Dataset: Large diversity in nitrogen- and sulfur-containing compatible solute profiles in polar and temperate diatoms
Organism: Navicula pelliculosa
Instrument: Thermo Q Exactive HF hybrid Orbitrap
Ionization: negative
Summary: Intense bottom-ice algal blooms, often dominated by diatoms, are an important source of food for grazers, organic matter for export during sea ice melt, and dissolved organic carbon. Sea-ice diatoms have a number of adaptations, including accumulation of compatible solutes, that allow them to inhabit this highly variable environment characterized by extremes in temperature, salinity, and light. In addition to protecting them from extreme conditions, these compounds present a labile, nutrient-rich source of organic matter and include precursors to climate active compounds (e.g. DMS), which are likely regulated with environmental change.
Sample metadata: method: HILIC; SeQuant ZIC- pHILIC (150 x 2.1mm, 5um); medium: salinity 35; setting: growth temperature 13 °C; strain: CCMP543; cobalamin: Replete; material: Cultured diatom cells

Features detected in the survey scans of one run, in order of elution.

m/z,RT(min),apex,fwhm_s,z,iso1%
191.093,14.60,1.3e5,13,-,-
203.093,14.60,1.2e5,9,-,-
164.046,14.62,1.8e5,22,-,-
164.082,14.62,1.1e5,8,-,-
156.894,14.64,5.8e5,14,-,-
60.869,14.64,5.7e5,8,-,-
117.018,14.64,2.9e5,11,-,-
159.893,14.65,7.3e5,9,-,-
160.892,14.65,6.9e5,13,-,-
306.857,14.65,2.1e5,20,-,-
103.998,14.65,1.8e5,38,-,-
318.848,14.65,1.4e5,9,-,-
164.895,14.67,5.0e5,11,-,-
161.893,14.67,4.4e5,13,-,-
337.907,14.67,2.4e5,14,-,-
84.019,14.67,1.3e5,9,-,-
61.027,14.68,3.6e5,28,-,-
241.870,14.68,1.6e5,13,-,-
61.007,14.68,1.5e5,9,-,-
107.037,14.68,1.4e5,9,-,-
294.849,14.68,1.1e5,8,-,-
158.892,14.70,3.7e5,14,-,-
146.072,14.70,3.0e5,14,-,-
114.935,14.70,1.8e5,23,-,-
96.976,14.70,1.5e5,30,-,-
183.067,14.70,1.5e5,10,-,-
87.019,14.73,9.6e4,5,-,-
61.003,14.75,3.2e5,12,-,-
227.505,14.75,1.9e5,9,-,-
315.849,14.75,9.1e4,6,-,-
386.034,14.76,2.2e5,6,-,-
232.874,14.76,8.1e4,6,-,-
148.952,14.79,1.5e5,10,-,-
89.023,14.84,1.4e5,10,-,-
60.958,14.86,2.3e5,8,-,-
87.044,14.86,1.2e5,15,-,-
175.024,14.86,6.9e4,6,-,-
66.009,14.87,5.8e5,5,-,-
60.979,14.87,2.9e5,31,-,-
61.010,14.87,1.5e5,12,-,-
88.003,14.89,1.1e5,7,-,-
61.017,14.91,2.7e5,21,-,-
80.011,14.91,1.5e5,20,-,-
101.060,14.91,1.4e5,30,-,-
165.078,14.91,1.3e5,8,-,-
60.869,14.92,7.1e5,9,-,-
61.004,14.94,3.4e5,31,-,-
227.508,14.94,2.3e5,20,-,-
209.030,14.94,1.2e5,20,-,-
116.024,14.95,2.8e5,31,-,-
108.056,14.95,1.9e5,16,-,-
210.059,14.95,1.7e5,22,-,-
133.013,14.95,1.7e5,29,-,-
64.000,14.95,1.5e5,8,-,-
128.034,14.97,2.9e5,22,-,-
183.067,15.00,1.3e5,19,-,-
249.977,15.02,5.8e5,16,-,-
141.001,15.02,1.5e5,40,-,-
249.970,15.02,1.5e5,29,-,-
157.051,15.03,7.4e5,10,-,-
133.051,15.03,7.0e5,9,-,-
186.078,15.03,6.7e5,13,-,-
150.066,15.03,6.5e5,11,-,-
159.067,15.03,6.5e5,15,-,-
66.009,15.03,6.5e5,16,-,-
175.062,15.03,5.9e5,9,-,-
189.078,15.03,5.6e5,9,-,-
108.019,15.03,5.5e5,5,-,-
149.046,15.03,5.5e5,5,-,-
162.067,15.03,5.1e5,13,-,-
146.072,15.03,4.0e5,9,-,-
161.046,15.03,3.9e5,12,-,-
144.056,15.03,3.9e5,13,-,-
216.089,15.03,3.4e5,13,-,-
119.024,15.03,3.4e5,6,-,-
93.008,15.03,3.1e5,10,-,-
96.056,15.03,3.1e5,10,-,-
190.073,15.03,3.0e5,19,-,-
173.046,15.03,2.9e5,23,-,-
215.074,15.03,2.9e5,19,-,-
134.071,15.03,2.9e5,17,-,-
198.078,15.03,2.8e5,16,-,-
111.019,15.03,2.7e5,13,-,-
138.030,15.03,2.5e5,11,-,-
94.029,15.03,2.2e5,22,-,-
120.019,15.03,2.2e5,20,-,-
113.035,15.03,2.1e5,15,-,-
225.089,15.03,2.0e5,19,-,-
166.062,15.03,2.0e5,19,-,-
140.046,15.03,2.0e5,20,-,-
135.055,15.03,1.9e5,10,-,-
146.035,15.03,1.8e5,15,-,-
89.013,15.03,1.7e5,10,-,-
174.067,15.03,1.7e5,13,-,-
160.062,15.03,1.6e5,7,-,-
203.094,15.03,1.6e5,8,-,-
92.032,15.03,1.4e5,9,-,-
164.082,15.03,1.4e5,8,-,-
204.089,15.03,1.3e5,11,-,-
61.010,15.03,1.3e5,8,-,-
169.051,15.03,1.2e5,9,-,-
158.035,15.03,1.0e5,8,-,-
114.935,15.05,1.9e5,18,-,-
165.078,15.05,1.8e5,13,-,-
206.163,15.05,1.1e5,9,-,-
214.080,15.06,2.1e5,58,-,-
171.067,15.08,6.4e5,18,-,-
158.934,15.10,4.0e5,91,-,-
112.984,15.10,1.5e5,12,-,-
123.901,15.10,1.3e5,12,-,-
60.957,15.11,3.2e5,25,-,-
115.075,15.13,1.5e5,43,-,-
260.874,15.13,1.5e5,28,-,-
148.952,15.13,9.7e4,4,-,-
107.024,15.14,4.3e5,8,-,-
133.040,15.14,2.1e5,16,-,-
118.040,15.16,6.8e5,6,-,-
202.073,15.16,2.7e5,21,-,-
458.249,15.16,1.9e5,18,-,-
143.107,15.16,1.5e5,35,-,-
154.947,15.16,1.5e5,28,-,-
60.979,15.17,2.8e5,21,-,-
95.979,15.17,2.5e5,85,-,-
192.910,15.19,3.8e5,81,-,-
61.004,15.19,3.2e5,10,-,-
107.037,15.19,1.4e5,10,-,-
135.055,15.19,1.4e5,6,-,-
84.008,15.21,2.4e5,24,-,-
227.504,15.21,2.3e5,20,-,-
72.008,15.21,2.0e5,76,-,-
112.984,15.22,1.1e5,12,-,-
98.963,15.24,7.0e5,6,-,-
97.958,15.24,5.9e5,6,-,-
99.925,15.24,4.2e5,6,-,-
123.901,15.24,1.6e5,13,-,-
88.003,15.24,1.2e5,27,-,-
116.933,15.24,1.1e5,10,-,-
213.074,15.25,2.1e5,12,-,-
87.044,15.25,1.4e5,7,-,-
148.952,15.27,1.1e5,9,-,-
123.055,15.29,7.0e5,4,-,-
175.062,15.29,6.9e5,4,-,-
159.067,15.29,5.9e5,4,-,-
110.035,15.29,5.6e5,4,-,-
121.040,15.29,4.8e5,6,-,-
90.009,15.29,4.8e5,7,-,-
177.078,15.29,4.8e5,5,-,-
147.067,15.29,4.7e5,4,-,-
138.066,15.29,4.6e5,5,-,-
149.046,15.29,4.6e5,6,-,-
124.051,15.29,4.5e5,5,-,-
187.062,15.29,3.9e5,6,-,-
173.083,15.29,3.6e5,14,-,-
172.062,15.29,3.5e5,7,-,-
198.078,15.29,3.1e5,4,-,-
93.008,15.29,2.8e5,11,-,-
174.067,15.29,2.1e5,9,-,-
156.056,15.29,1.9e5,13,-,-
112.039,15.29,1.4e5,7,-,-
94.029,15.30,1.1e5,6,-,-
80.011,15.33,1.4e5,7,-,-
60.869,15.35,6.6e5,7,-,-
71.013,15.35,2.1e5,29,-,-
254.857,15.35,1.7e5,45,-,-
60.967,15.35,1.4e5,9,-,-
96.969,15.36,1.3e5,26,-,-
147.030,15.36,8.0e4,8,-,-
117.928,15.40,2.9e5,32,-,-
114.935,15.40,2.0e5,28,-,-
260.874,15.40,1.2e5,9,-,-
73.028,15.41,1.8e5,35,-,-
101.060,15.44,1.3e5,29,-,-
112.998,15.44,9.9e4,22,-,-
60.869,15.46,5.9e5,17,-,-
328.880,15.46,1.7e5,23,-,-
195.905,15.46,1.5e5,26,-,-
164.939,15.47,1.2e5,12,-,-
196.935,15.47,1.0e5,9,-,-
135.944,15.49,5.0e5,47,-,-
216.089,15.49,1.9e5,5,-,-
258.882,15.51,2.6e5,74,-,-
64.000,15.51,1.5e5,12,-,-
165.040,15.51,9.8e4,6,-,-
61.027,15.52,3.6e5,59,-,-
76.003,15.52,2.4e5,9,-,-
61.009,15.52,2.4e5,21,-,-
84.019,15.52,1.8e5,27,-,-
206.163,15.52,1.4e5,8,-,-
238.870,15.52,1.1e5,8,-,-
154.061,15.52,9.7e4,7,-,-
227.502,15.54,1.9e5,15,-,-
138.030,15.54,1.4e5,7,-,-
194.927,15.55,3.7e5,10,-,-
115.075,15.55,1.7e5,20,-,-
87.044,15.55,1.4e5,6,-,-
143.107,15.55,1.3e5,15,-,-
237.125,15.57,1.2e5,14,-,-
157.012,15.57,9.1e4,9,-,-
61.003,15.59,5.1e5,11,-,-
90.009,15.59,4.3e5,7,-,-
94.004,15.59,1.7e5,9,-,-
190.918,15.59,1.5e5,25,-,-
100.039,15.59,1.1e5,4,-,-
66.009,15.60,6.6e5,10,-,-
108.019,15.60,4.8e5,4,-,-
93.008,15.60,3.4e5,6,-,-
123.019,15.60,2.0e5,16,-,-
254.857,15.60,1.5e5,11,-,-
176.083,15.60,1.4e5,9,-,-
139.050,15.60,1.3e5,9,-,-
60.973,15.62,2.1e5,9,-,-
227.507,15.63,2.1e5,33,-,-
154.947,15.63,1.3e5,10,-,-
364.847,15.63,1.2e5,8,-,-
228.932,15.65,2.0e5,51,-,-
185.083,15.65,1.2e5,10,-,-
162.959,15.66,3.1e5,28,-,-
61.010,15.66,1.5e5,10,-,-
80.011,15.66,1.3e5,15,-,-
127.050,15.66,1.1e5,7,-,-
292.858,15.66,1.0e5,10,-,-
121.028,15.70,2.7e5,27,-,-
133.059,15.70,2.2e5,13,-,-
214.081,15.70,1.9e5,12,-,-
115.039,15.70,1.4e5,29,-,-
165.019,15.71,5.2e5,16,-,-
224.906,15.71,2.8e5,44,-,-
60.957,15.73,3.3e5,45,-,-
159.067,15.74,7.4e5,12,-,-
107.024,15.74,7.0e5,15,-,-
186.078,15.74,6.5e5,9,-,-
149.046,15.74,6.5e5,5,-,-
133.051,15.74,6.4e5,9,-,-
147.067,15.74,6.3e5,17,-,-
162.067,15.74,5.6e5,12,-,-
111.055,15.74,5.5e5,8,-,-
189.078,15.74,5.1e5,5,-,-
121.040,15.74,5.0e5,16,-,-
138.066,15.74,4.5e5,9,-,-
125.035,15.74,4.5e5,8,-,-
99.019,15.74,4.4e5,10,-,-
198.078,15.74,4.2e5,8,-,-
172.062,15.74,3.6e5,17,-,-
96.008,15.74,3.6e5,19,-,-
114.019,15.74,3.5e5,37,-,-
202.073,15.74,3.3e5,30,-,-
137.035,15.74,3.3e5,24,-,-
69.008,15.74,3.3e5,27,-,-
161.046,15.74,3.2e5,9,-,-
161.083,15.74,3.0e5,10,-,-
190.073,15.74,2.9e5,27,-,-
134.071,15.74,2.7e5,27,-,-
164.046,15.74,2.7e5,19,-,-
135.055,15.74,2.7e5,8,-,-
174.067,15.74,2.6e5,16,-,-
184.062,15.74,2.5e5,38,-,-
94.029,15.74,2.4e5,18,-,-
108.039,15.74,2.3e5,14,-,-
166.054,15.74,2.2e5,66,-,-
89.013,15.74,2.2e5,32,-,-
112.039,15.74,2.2e5,5,-,-
140.046,15.74,2.1e5,21,-,-
139.050,15.74,2.1e5,19,-,-
165.077,15.74,1.9e5,18,-,-
91.021,15.74,1.9e5,13,-,-
110.024,15.74,1.8e5,20,-,-
72.992,15.74,1.4e5,23,-,-
164.939,15.76,1.7e5,19,-,-
96.969,15.78,1.4e5,17,-,-
61.027,15.79,2.8e5,10,-,-
150.030,15.79,2.2e5,17,-,-
114.935,15.79,1.8e5,8,-,-
95.024,15.81,4.9e5,12,-,-
60.978,15.81,2.9e5,28,-,-
226.054,15.81,2.5e5,25,-,-
237.125,15.81,1.5e5,47,-,-
133.051,15.82,5.9e5,12,-,-
96.056,15.82,2.9e5,14,-,-
292.858,15.82,1.5e5,10,-,-
61.017,15.84,2.4e5,14,-,-
87.019,15.84,1.7e5,17,-,-
193.073,15.84,1.0e5,8,-,-
194.927,15.86,6.0e5,3,-,-
191.019,15.86,1.3e5,13,-,-
96.976,15.86,1.2e5,13,-,-
82.029,15.87,7.2e5,14,-,-
98.024,15.87,5.5e5,132,-,-
114.935,15.87,1.8e5,5,-,-
324.854,15.87,1.3e5,25,-,-
115.014,15.87,1.2e5,7,-,-
137.046,15.87,1.1e5,9,-,-
65.997,15.89,5.2e5,7,-,-
124.051,15.89,4.8e5,6,-,-
110.035,15.89,4.8e5,11,-,-
97.040,15.89,3.3e5,17,-,-
152.046,15.89,2.5e5,6,-,-
67.029,15.89,2.4e5,18,-,-
111.019,15.89,2.4e5,29,-,-
160.062,15.89,1.7e5,7,-,-
107.037,15.89,1.4e5,10,-,-
164.082,15.89,1.4e5,22,-,-
143.107,15.90,1.4e5,9,-,-
249.970,15.90,1.3e5,39,-,-
97.958,15.90,1.1e5,7,-,-
107.043,15.92,6.0e5,26,-,-
108.019,15.92,5.5e5,14,-,-
162.067,15.92,4.3e5,13,-,-
146.071,15.92,4.2e5,10,-,-
177.078,15.92,4.1e5,10,-,-
116.024,15.92,3.9e5,5,-,-
173.083,15.92,3.6e5,16,-,-
133.040,15.92,3.1e5,7,-,-
201.078,15.92,2.7e5,10,-,-
146.035,15.92,2.4e5,10,-,-
119.060,15.92,2.2e5,11,-,-
127.050,15.92,2.1e5,10,-,-
113.035,15.92,2.1e5,31,-,-
120.019,15.92,2.0e5,11,-,-
117.019,15.92,2.0e5,8,-,-
228.089,15.92,1.9e5,18,-,-
100.039,15.92,1.8e5,18,-,-
84.008,15.92,1.7e5,38,-,-
135.067,15.92,1.5e5,9,-,-
110.043,15.92,1.4e5,9,-,-
165.040,15.92,1.2e5,21,-,-
80.011,15.92,1.2e5,7,-,-
264.899,15.92,9.7e4,11,-,-
88.987,15.94,1.2e5,9,-,-
205.073,15.94,8.9e4,11,-,-
210.078,15.95,1.9e5,11,-,-
114.935,15.95,1.8e5,10,-,-
178.062,15.95,1.3e5,7,-,-
60.869,15.97,6.9e5,12,-,-
157.015,15.97,5.7e5,448,-,-
115.075,15.97,1.7e5,58,-,-
112.984,15.97,1.3e5,35,-,-
60.967,15.98,1.7e5,22,-,-
60.974,15.98,1.5e5,12,-,-
171.012,16.00,1.8e5,13,-,-
206.163,16.00,1.1e5,9,-,-
123.901,16.03,1.1e5,13,-,-
260.874,16.03,1.1e5,11,-,-
99.925,16.03,1.0e5,7,-,-
96.969,16.05,1.3e5,11,-,-
131.082,16.06,5.3e5,23,-,-
154.947,16.08,1.4e5,30,-,-
172.957,16.09,3.1e5,21,-,-
191.019,16.09,1.3e5,22,-,-
143.107,16.09,1.3e5,22,-,-
174.067,16.11,1.4e5,10,-,-
118.040,16.13,7.4e5,5,-,-
108.039,16.13,1.5e5,8,-,-
95.024,16.14,5.0e5,6,-,-
108.019,16.14,4.3e5,5,-,-
149.046,16.14,3.4e5,9,-,-
140.046,16.14,1.8e5,7,-,-
94.029,16.14,1.7e5,8,-,-
123.019,16.14,1.4e5,8,-,-
87.044,16.14,1.2e5,12,-,-
158.072,16.14,1.1e5,8,-,-
112.998,16.14,1.0e5,16,-,-
87.019,16.16,1.7e5,22,-,-
166.957,16.16,8.4e4,6,-,-
96.976,16.22,1.6e5,29,-,-
60.978,16.24,2.6e5,36,-,-
71.013,16.24,1.5e5,12,-,-
227.505,16.25,2.2e5,21,-,-
112.039,16.25,1.5e5,7,-,-
88.003,16.25,1.2e5,8,-,-
148.952,16.25,1.0e5,20,-,-
60.980,16.27,4.4e5,22,-,-
116.933,16.27,1.1e5,12,-,-
134.071,16.28,1.7e5,24,-,-
61.027,16.30,3.3e5,21,-,-
105.935,16.31,2.5e5,14,-,-
114.935,16.31,2.2e5,53,-,-
196.976,16.31,2.2e5,7,-,-
133.051,16.33,6.5e5,10,-,-
95.024,16.33,4.9e5,4,-,-
162.066,16.33,4.8e5,17,-,-
147.067,16.33,4.7e5,7,-,-
93.008,16.33,4.5e5,9,-,-
144.056,16.33,3.9e5,10,-,-
177.078,16.33,3.9e5,8,-,-
172.062,16.33,3.6e5,7,-,-
187.062,16.33,3.2e5,9,-,-
146.035,16.33,3.1e5,9,-,-
119.024,16.33,2.8e5,7,-,-
137.035,16.33,2.8e5,8,-,-
150.030,16.33,2.8e5,10,-,-
201.078,16.33,2.7e5,9,-,-
135.055,16.33,2.6e5,17,-,-
123.019,16.33,2.2e5,12,-,-
156.056,16.33,2.2e5,7,-,-
67.029,16.33,2.2e5,8,-,-
165.077,16.33,2.0e5,10,-,-
228.089,16.33,2.0e5,9,-,-
113.035,16.33,1.9e5,12,-,-
183.067,16.33,1.8e5,7,-,-
191.093,16.33,1.8e5,7,-,-
